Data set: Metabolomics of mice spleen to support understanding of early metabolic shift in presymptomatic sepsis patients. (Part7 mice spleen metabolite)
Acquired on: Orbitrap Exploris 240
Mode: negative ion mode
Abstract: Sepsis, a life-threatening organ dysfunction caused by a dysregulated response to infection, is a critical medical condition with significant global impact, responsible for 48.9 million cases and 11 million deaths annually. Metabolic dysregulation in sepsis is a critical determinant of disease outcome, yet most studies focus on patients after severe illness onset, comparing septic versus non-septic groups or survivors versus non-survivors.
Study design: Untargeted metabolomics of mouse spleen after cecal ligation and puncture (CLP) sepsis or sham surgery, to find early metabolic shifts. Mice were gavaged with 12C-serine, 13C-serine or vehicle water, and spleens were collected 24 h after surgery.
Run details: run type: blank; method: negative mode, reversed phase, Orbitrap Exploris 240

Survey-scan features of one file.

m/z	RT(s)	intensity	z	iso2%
115.921	106	6.2e4	-	-
134.895	106	5.9e4	-	-
99.926	106	4.5e4	-	-
121.904	106	4.1e4	-	-
130.936	106	3.9e4	-	-
83.931	106	2.4e4	-	-
145.923	106	2.2e4	-	-
98.939	106	2.1e4	-	-
114.949	106	2.1e4	-	-
283.856	107	8.5e4	-	-
285.853	107	5.8e4	-	-
218.868	107	3.5e4	-	-
157.863	108	6.1e4	-	-
259.816	109	2.8e4	-	-
228.846	110	8.9e4	-	-
102.934	112	7.1e4	-	-
216.871	112	5.3e4	-	-
220.814	112	2.1e4	-	-
185.845	112	2.6e4	-	-
326.830	113	7.4e4	-	-
159.869	113	4.6e4	-	-
210.885	113	3.4e4	-	-
232.764	113	2.4e4	-	-
183.848	114	3.7e4	-	-
189.858	114	3.5e4	-	-
212.882	114	3.4e4	-	-
248.887	114	2.9e4	-	-
153.900	114	2.7e4	-	-
138.860	114	2.4e4	-	-
187.861	114	4.4e4	-	-
197.890	114	3.5e4	-	-
316.801	114	2.5e4	-	-
191.020	114	2.1e4	-	-
221.947	117	6.6e4	-	-
265.851	117	5.6e4	-	-
167.928	117	3.4e4	-	-
339.838	118	2.8e4	-	-
238.858	118	2.2e4	-	-
211.918	119	4.2e4	-	-
216.870	119	4.0e4	-	-
257.819	121	7.6e4	-	-
255.822	121	7.2e4	-	-
177.957	122	3.0e4	-	-
242.852	122	2.2e4	-	-
217.851	122	2.4e4	-	-
213.889	125	3.3e4	-	-
215.886	125	2.8e4	-	-
223.918	125	2.6e4	-	-
208.934	125	2.1e4	-	-
171.947	126	3.7e4	-	-
102.934	133	7.4e4	-	-
208.934	133	2.4e4	-	-
218.868	134	2.9e4	-	-
101.934	136	5.7e4	-	-
99.926	136	4.0e4	-	-
257.857	136	3.8e4	-	-
115.921	136	3.6e4	-	-
134.895	136	3.4e4	-	-
158.939	136	2.9e4	-	-
219.869	136	2.6e4	-	-
142.914	136	2.4e4	-	-
127.942	136	2.2e4	-	-
98.939	136	2.1e4	-	-
210.879	136	7.3e4	-	-
102.934	138	8.5e4	-	-
163.897	139	5.1e4	-	-
179.842	139	4.2e4	-	-
121.905	139	3.2e4	-	-
147.947	139	2.6e4	-	-
199.805	140	5.5e4	-	-
216.871	140	4.3e4	-	-
234.856	142	2.1e4	-	-
218.868	151	3.2e4	-	-
208.934	152	3.6e4	-	-
102.934	156	8.3e4	-	-
216.870	156	3.8e4	-	-
211.831	156	2.5e4	-	-
121.906	157	2.1e4	-	-
457.784	158	2.4e4	-	-
224.921	160	3.4e4	-	-
101.934	162	5.9e4	-	-
163.897	162	4.7e4	-	-
130.936	162	4.5e4	-	-
99.926	162	4.1e4	-	-
267.887	162	4.0e4	-	-
121.905	162	2.3e4	-	-
98.939	162	2.1e4	-	-
115.921	163	4.3e4	-	-
134.895	163	4.1e4	-	-
216.871	163	3.9e4	-	-
217.871	168	3.7e4	-	-
102.934	170	8.1e4	-	-
98.907	171	3.1e4	-	-
210.885	172	3.0e4	-	-
195.907	176	4.2e4	-	-
130.940	177	2.4e4	-	-
216.871	179	4.2e4	-	-
121.905	179	2.8e4	-	-
208.935	180	3.2e4	-	-
143.910	181	2.3e4	-	-
101.934	182	4.7e4	-	-
217.871	182	4.0e4	-	-
255.861	182	3.4e4	-	-
142.914	182	2.4e4	-	-
155.910	184	6.8e4	-	-
191.932	186	2.2e4	-	-
159.869	187	3.4e4	-	-
655.720	187	2.1e4	-	-
102.934	188	7.5e4	-	-
261.851	188	3.5e4	-	-
203.844	189	4.6e4	-	-
177.845	189	4.1e4	-	-
163.897	189	3.6e4	-	-
99.926	189	3.2e4	-	-
115.921	189	3.0e4	-	-
121.905	189	2.1e4	-	-
119.907	190	9.2e4	-	-
216.870	190	4.4e4	-	-
134.895	190	3.5e4	-	-
141.912	191	6.7e4	-	-
216.871	192	4.3e4	-	-
660.710	195	2.3e4	-	-
145.941	196	5.1e4	-	-
206.840	198	2.1e4	-	-
496.790	204	6.0e4	-	-
102.934	206	7.9e4	-	-
145.941	210	4.9e4	-	-
102.934	212	7.3e4	-	-
101.934	212	5.5e4	-	-
115.921	212	4.5e4	-	-
134.895	212	4.1e4	-	-
217.871	212	3.6e4	-	-
121.904	212	3.4e4	-	-
98.939	212	2.3e4	-	-
210.885	212	2.2e4	-	-
218.867	215	3.5e4	-	-
216.870	217	3.8e4	-	-
210.885	222	2.6e4	-	-
218.868	223	3.0e4	-	-
102.934	226	7.8e4	-	-
171.904	226	2.8e4	-	-
119.908	237	7.2e4	-	-
101.934	237	4.0e4	-	-
99.926	237	3.4e4	-	-
163.897	237	3.4e4	-	-
147.947	237	3.4e4	-	-
115.921	237	3.2e4	-	-
134.895	237	2.8e4	-	-
217.871	237	2.8e4	-	-
512.794	239	4.5e4	1	-
455.758	239	4.1e4	-	-
117.936	240	4.7e4	-	-
339.838	240	4.5e4	-	-
509.797	240	3.3e4	-	-
103.920	241	5.9e4	-	-
92.920	241	3.5e4	-	-
163.929	241	3.3e4	-	-
548.939	241	2.7e4	-	-
302.874	241	2.5e4	-	-
256.119	241	2.4e4	-	-
189.940	241	2.2e4	-	-
266.023	241	2.2e4	-	-
274.859	241	8.3e4	1	-
277.041	241	8.1e4	-	-
276.052	241	7.6e4	-	-
403.008	241	6.5e4	-	-
432.011	241	6.3e4	-	-
283.077	241	6.3e4	-	-
231.054	241	6.0e4	-	-
294.088	241	5.8e4	-	-
298.050	241	5.7e4	-	-
267.012	241	5.6e4	-	-
336.235	241	5.3e4	-	-
343.031	241	5.1e4	-	-
448.212	241	4.7e4	-	-
213.918	241	4.6e4	-	-
229.937	241	4.5e4	-	-
300.992	241	3.9e4	-	-
493.211	241	3.6e4	-	-
185.947	241	3.6e4	-	-
370.196	241	3.6e4	-	-
305.870	241	3.5e4	-	-
302.989	241	3.3e4	-	-
288.081	241	3.1e4	-	-
702.096	241	2.8e4	-	-
278.049	241	2.8e4	-	-
604.949	241	2.7e4	-	-
442.017	241	2.3e4	-	-
292.034	241	2.2e4	-	-
398.006	241	2.2e4	-	-
273.048	241	2.1e4	-	-
425.224	242	6.5e4	-	-
302.063	242	5.5e4	-	-
274.038	242	4.7e4	-	-
175.942	242	3.7e4	-	-
352.053	242	3.5e4	-	-
434.011	242	3.1e4	-	-
560.939	242	3.0e4	1	-
751.867	242	2.9e4	-	-
209.927	242	2.6e4	-	-
577.941	242	2.6e4	-	-
330.072	242	2.6e4	-	-
140.150	242	2.6e4	-	-
309.070	242	2.5e4	-	-
186.934	242	2.4e4	-	-
579.942	242	2.3e4	-	-
327.084	242	2.2e4	-	-
155.897	242	2.1e4	-	-
100.905	242	2.1e4	-	-
343.995	243	8.8e4	1	-
203.889	243	3.8e4	-	-
448.006	243	2.2e4	-	-
189.858	243	4.0e4	-	-
169.907	246	8.1e4	-	-
87.925	247	4.7e4	-	-
157.863	248	5.0e4	-	-
115.921	248	2.9e4	-	-
163.897	248	2.7e4	-	-
646.686	250	3.3e4	-	-
205.936	251	5.4e4	-	-
145.941	251	5.0e4	-	-
455.787	251	4.6e4	-	-
539.788	251	2.9e4	-	-
210.879	251	6.2e4	-	-
500.785	251	5.6e4	-	-
146.931	251	4.9e4	-	-
469.781	251	3.9e4	-	-
217.871	251	2.8e4	-	-
502.780	251	2.8e4	-	-
225.883	251	2.3e4	-	-
218.868	252	2.9e4	-	-
311.852	252	2.2e4	-	-
654.720	253	4.0e4	1	-
208.935	254	2.3e4	-	-
464.794	254	2.1e4	-	-
453.786	254	8.4e4	-	-
657.717	254	4.7e4	-	-
342.825	254	3.0e4	-	-
235.942	255	2.1e4	-	-
190.888	256	3.4e4	-	-
128.035	256	2.1e4	-	-
334.838	257	2.9e4	-	-
451.791	260	2.7e4	1	-
253.965	263	4.1e4	-	-
137.036	263	3.7e4	-	-
263.994	263	2.2e4	-	-
228.897	263	3.0e4	-	-
87.009	264	3.3e4	-	-
191.020	269	4.0e4	-	-
484.762	269	2.4e4	-	-
237.933	270	7.8e4	-	-
239.931	270	2.3e4	-	-
227.905	271	6.7e4	-	-
247.962	271	5.5e4	-	-
229.902	271	3.5e4	-	-
443.758	275	2.3e4	-	-
227.902	276	2.7e4	-	-
180.879	276	2.3e4	-	-
599.718	277	3.4e4	-	-
218.867	279	3.1e4	-	-
216.872	282	3.4e4	-	-
163.897	282	2.7e4	-	-
161.045	285	3.1e4	-	-
304.908	286	2.2e4	-	-
216.870	289	4.4e4	-	-
215.905	289	3.1e4	-	-
601.689	293	2.1e4	-	-
486.786	294	3.2e4	-	-
217.871	295	2.9e4	-	-
332.796	295	2.5e4	-	-
227.905	296	5.8e4	1	64
237.933	296	5.5e4	-	-
103.040	296	5.1e4	-	-
216.872	296	3.5e4	-	-
205.035	296	2.5e4	-	-
269.877	296	2.3e4	-	-
165.844	297	8.3e4	-	-
203.844	297	4.6e4	-	-
211.831	297	2.7e4	-	-
523.774	299	2.3e4	-	-
232.859	301	3.5e4	-	-
119.908	302	8.0e4	-	-
285.853	302	5.9e4	-	-
101.934	302	5.3e4	-	-
115.921	302	3.3e4	-	-
121.905	302	3.2e4	-	-
218.868	302	2.9e4	-	-
209.922	302	2.1e4	-	-
566.721	303	2.1e4	-	-
466.792	304	4.5e4	-	-
136.906	305	2.3e4	-	-
202.929	305	2.1e4	-	-
247.885	307	2.7e4	-	-
285.909	310	4.5e4	-	-
230.874	310	2.8e4	-	-
622.707	310	2.8e4	-	-
273.065	310	2.6e4	-	-
466.817	311	4.5e4	-	-
404.846	311	3.6e4	-	-
242.852	311	4.0e4	-	-
484.762	311	2.1e4	-	-
611.718	313	5.2e4	-	-
724.702	313	3.3e4	-	-
100.905	313	2.2e4	-	-
495.791	314	2.5e4	-	-
558.717	314	2.1e4	-	-
318.798	315	4.5e4	-	-
227.902	316	3.0e4	-	-
613.718	316	2.2e4	-	-
223.840	316	3.6e4	-	-
420.841	316	3.3e4	-	-
138.860	316	2.6e4	-	-
375.843	317	3.6e4	-	-
203.886	318	8.0e4	-	-
269.877	318	2.3e4	-	-
159.854	318	2.2e4	-	-
179.842	319	3.2e4	-	-
134.895	319	2.5e4	-	-
176.979	319	2.2e4	-	-
218.817	319	2.1e4	-	-
217.851	319	2.5e4	-	-
294.869	319	2.1e4	-	-
305.860	321	2.8e4	-	-
102.934	321	7.8e4	-	-
119.907	321	6.3e4	-	-
159.897	321	5.1e4	-	-
101.934	321	3.9e4	-	-
99.926	321	2.7e4	-	-
142.914	321	2.2e4	-	-
121.905	321	2.2e4	-	-
234.924	322	5.5e4	-	-
115.921	322	2.6e4	-	-
601.717	322	2.4e4	-	-
290.854	322	2.1e4	-	-
324.835	323	2.9e4	-	-
420.789	323	2.7e4	-	-
340.854	324	4.7e4	-	-
349.837	324	3.6e4	-	-
210.867	324	2.7e4	-	-
277.877	324	2.6e4	-	-
159.887	324	2.4e4	-	-
238.937	324	2.1e4	-	-
482.790	324	7.9e4	-	-
297.827	324	6.1e4	-	-
298.835	324	4.5e4	-	-
534.780	324	3.3e4	-	-
280.869	324	2.4e4	-	-
408.789	325	3.2e4	-	-
421.796	325	2.4e4	-	-
275.906	325	2.4e4	-	-
673.705	325	2.3e4	-	-
544.691	325	2.2e4	-	-
257.819	326	7.7e4	-	-
556.720	326	4.3e4	-	-
472.834	326	3.3e4	-	-
330.827	326	2.7e4	-	-
281.903	326	2.5e4	-	-
209.923	326	2.5e4	-	-
292.869	326	2.5e4	-	-
310.857	326	2.4e4	-	-
679.705	326	2.3e4	-	-
224.895	326	6.8e4	-	-
326.903	326	2.4e4	-	-
228.908	326	2.1e4	-	-
230.843	327	8.6e4	-	-
265.851	327	7.1e4	-	-
227.901	327	2.7e4	-	-
220.814	327	2.2e4	-	-
131.951	327	2.1e4	-	-
119.908	328	7.3e4	-	-
279.906	328	6.9e4	-	-
185.875	328	5.3e4	-	-
267.848	328	5.0e4	-	-
163.897	328	3.6e4	-	-
217.871	328	2.8e4	-	-
275.824	328	2.5e4	-	-
214.867	328	2.5e4	-	-
99.926	328	2.4e4	-	-
200.851	328	2.4e4	-	-
217.902	328	2.1e4	-	-
255.822	329	9.0e4	-	-
320.886	329	7.8e4	-	-
185.884	329	4.6e4	-	-
235.858	329	3.6e4	-	-
184.856	329	3.1e4	-	-
195.904	329	2.3e4	-	-
252.830	329	2.9e4	-	-
245.887	329	2.4e4	-	-
339.838	330	7.8e4	-	-
334.035	331	8.4e4	-	-
252.997	331	6.2e4	-	-
367.027	331	6.0e4	-	-
113.989	331	5.2e4	-	-
320.864	331	4.3e4	-	-
336.957	331	4.1e4	-	-
199.007	331	3.9e4	-	-
141.936	331	3.8e4	-	-
189.940	331	3.4e4	-	-
621.913	331	3.3e4	-	-
254.994	331	3.2e4	-	-
